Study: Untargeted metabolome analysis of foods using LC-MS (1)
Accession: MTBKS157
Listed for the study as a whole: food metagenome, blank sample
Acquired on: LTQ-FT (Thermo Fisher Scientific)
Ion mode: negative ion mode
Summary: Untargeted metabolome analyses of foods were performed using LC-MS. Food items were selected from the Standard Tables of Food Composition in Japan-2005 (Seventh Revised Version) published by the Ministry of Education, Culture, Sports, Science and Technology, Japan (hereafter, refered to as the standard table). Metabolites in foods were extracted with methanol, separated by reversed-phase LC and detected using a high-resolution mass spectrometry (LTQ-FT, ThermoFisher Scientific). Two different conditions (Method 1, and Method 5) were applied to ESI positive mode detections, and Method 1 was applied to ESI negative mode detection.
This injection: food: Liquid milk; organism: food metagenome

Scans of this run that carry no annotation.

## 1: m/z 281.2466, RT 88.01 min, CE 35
m/z 143.0951:4 164.9473:6 183.0711:4 184.8807:4 193.2415:4 198.7807:4 223.1254:4 233.0986:9 235.0953:13 237.0145:54 237.9589:22 239.2216:32 243.9792:16 245.0164:27 245.9126:33 265.2295:100 266.1934:8 266.9402:4

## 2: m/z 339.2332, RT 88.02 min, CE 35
m/z 169.8039:5 183.0057:45 183.8988:7 245.1578:3 277.2881:7 293.0691:5 295.3495:7 303.2264:3 319.1130:3 321.2637:100 323.3405:36

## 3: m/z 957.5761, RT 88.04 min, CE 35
m/z 434.0528:17 478.4542:63 609.4366:50 627.3088:100 845.6565:12 876.5050:50 889.8011:27 895.6517:71 910.9057:22 923.6987:30

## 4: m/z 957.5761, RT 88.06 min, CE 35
m/z 404.3154:30 478.3387:17 627.0781:22 872.2599:14 901.3941:33 910.1104:56 927.1634:74 939.8359:33 941.1623:100

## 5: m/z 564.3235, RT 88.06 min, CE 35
m/z 478.7035:3 504.4378:100 528.3600:4

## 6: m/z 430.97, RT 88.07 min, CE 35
m/z 143.9352:6 169.0153:94 205.0220:21 219.1560:11 230.9672:4 238.9754:10 275.2825:6 281.1336:100 299.9855:15 304.9137:22 324.2193:8 339.2380:19 340.2084:5 341.1925:11 342.3403:8 344.9331:10 347.0462:6 349.1224:19 351.1442:11 358.3065:7 360.3581:7 363.0064:7 371.6656:16 372.2859:14 384.2033:11 385.0666:13 386.3217:7 387.6995:15 393.9091:5 395.2400:5 401.0784:12 411.2053:18 412.4869:68 413.3557:64 415.4579:10 425.5106:7

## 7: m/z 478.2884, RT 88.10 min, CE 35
m/z 281.2967:100

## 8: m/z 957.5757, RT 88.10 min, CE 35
m/z 282.3302:14 457.4409:47 479.1841:22 508.1409:22 628.5185:12 862.5229:30 885.5040:13 913.8400:100 923.2484:18

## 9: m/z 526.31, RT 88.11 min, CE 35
m/z 466.3274:100

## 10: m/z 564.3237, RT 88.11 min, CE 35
m/z 504.4418:100

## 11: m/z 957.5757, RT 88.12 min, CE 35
m/z 478.5230:22 579.3096:48 647.5280:100 665.2059:36 823.7171:29 863.4167:30 900.1588:12 942.6358:30

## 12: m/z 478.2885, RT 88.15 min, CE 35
m/z 281.2997:100

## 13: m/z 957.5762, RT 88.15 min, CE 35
m/z 478.5856:42 676.2707:100 782.8334:23 862.2414:42 896.2282:33 940.1792:51

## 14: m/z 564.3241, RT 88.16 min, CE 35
m/z 504.3121:100

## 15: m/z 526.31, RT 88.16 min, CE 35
m/z 452.3430:4 466.4310:100 480.3240:3 487.8558:4 490.2618:9 508.3373:4

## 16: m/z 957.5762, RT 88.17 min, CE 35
m/z 478.3752:100 479.1100:16 617.5029:8 627.3525:7 734.7207:9 861.4900:27 894.9621:5 900.1318:5 904.1463:12 941.1996:5

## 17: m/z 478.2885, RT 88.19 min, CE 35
m/z 281.2606:100

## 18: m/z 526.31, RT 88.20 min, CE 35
m/z 466.3328:100 489.9008:3 508.1031:5

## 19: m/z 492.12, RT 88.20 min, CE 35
m/z 454.2123:48 455.4985:24 456.2557:100

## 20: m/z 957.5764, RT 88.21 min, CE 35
m/z 281.3226:15 478.1200:100 479.3979:6 582.2502:15 723.1748:4 833.2681:72 846.8255:7 863.0311:14 915.3245:6 917.1675:11 945.3445:29

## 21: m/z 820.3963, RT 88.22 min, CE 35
m/z 281.1724:17 478.3011:100 480.6974:12 483.3870:4 493.9894:7 662.2197:16 708.8051:37 732.2420:10 744.1205:24 757.0976:5 776.6769:19 783.8726:28 802.4317:40 812.7794:20

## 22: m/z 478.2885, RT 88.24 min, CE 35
m/z 281.2960:100 282.3819:22

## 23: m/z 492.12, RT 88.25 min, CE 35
m/z 454.3011:48 455.1757:11 456.2457:100 473.2464:4

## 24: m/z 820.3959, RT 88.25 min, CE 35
m/z 281.1956:13 478.4680:100 488.9581:41 589.8274:4 722.5860:44 727.5620:28 759.4855:29 774.6787:31

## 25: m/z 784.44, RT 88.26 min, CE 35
m/z 454.1889:100 748.6264:15 765.9903:6

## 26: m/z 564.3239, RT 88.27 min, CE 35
m/z 504.4700:15 505.4525:100 529.1616:5

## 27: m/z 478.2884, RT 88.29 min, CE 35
m/z 281.3176:100 282.3675:27

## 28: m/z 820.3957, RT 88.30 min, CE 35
m/z 274.0485:17 387.4567:12 464.9424:41 475.2897:27 478.3917:100 479.7465:26 503.1848:20 527.6131:24 539.7087:42 575.5215:23 731.2110:32 757.9933:28 759.0611:19 766.1383:37 773.4858:16 784.1620:16 800.4556:10

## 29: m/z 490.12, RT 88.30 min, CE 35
m/z 454.1632:100

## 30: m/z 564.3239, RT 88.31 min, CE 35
m/z 504.3471:28 505.4698:100 547.1092:5

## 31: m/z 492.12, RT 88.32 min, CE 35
m/z 446.2476:4 454.2984:46 455.2613:20 456.2778:100 473.3814:4

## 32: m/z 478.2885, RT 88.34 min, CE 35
m/z 281.3275:100 282.2621:18

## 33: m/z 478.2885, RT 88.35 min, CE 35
m/z 281.3296:50 282.3245:100 283.2993:51

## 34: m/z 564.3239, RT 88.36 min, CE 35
m/z 504.4622:21 505.4460:100

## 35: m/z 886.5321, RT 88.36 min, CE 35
m/z 385.2236:44 486.5748:40 544.5543:19 604.6315:100 800.3185:60 850.3946:89

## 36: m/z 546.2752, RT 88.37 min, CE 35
m/z 478.3234:100 510.2630:4

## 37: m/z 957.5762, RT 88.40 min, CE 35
m/z 478.0111:94 478.7062:21 659.3551:38 669.4241:100 724.2744:7 861.4802:23 920.6089:45 939.6601:18

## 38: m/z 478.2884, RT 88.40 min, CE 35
m/z 281.2900:46 282.2755:100 283.2972:39

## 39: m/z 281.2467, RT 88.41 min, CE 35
m/z 125.0603:4 171.1396:14 211.1346:5 219.2323:5 223.2235:8 225.0901:9 237.0041:37 237.8761:7 239.2938:31 244.0439:7 245.1354:8 245.9501:12 253.2226:6 263.2824:100 265.0762:50 266.0840:5

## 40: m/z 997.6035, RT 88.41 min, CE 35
m/z 478.3463:100 479.4398:15 715.0718:7 939.8036:18
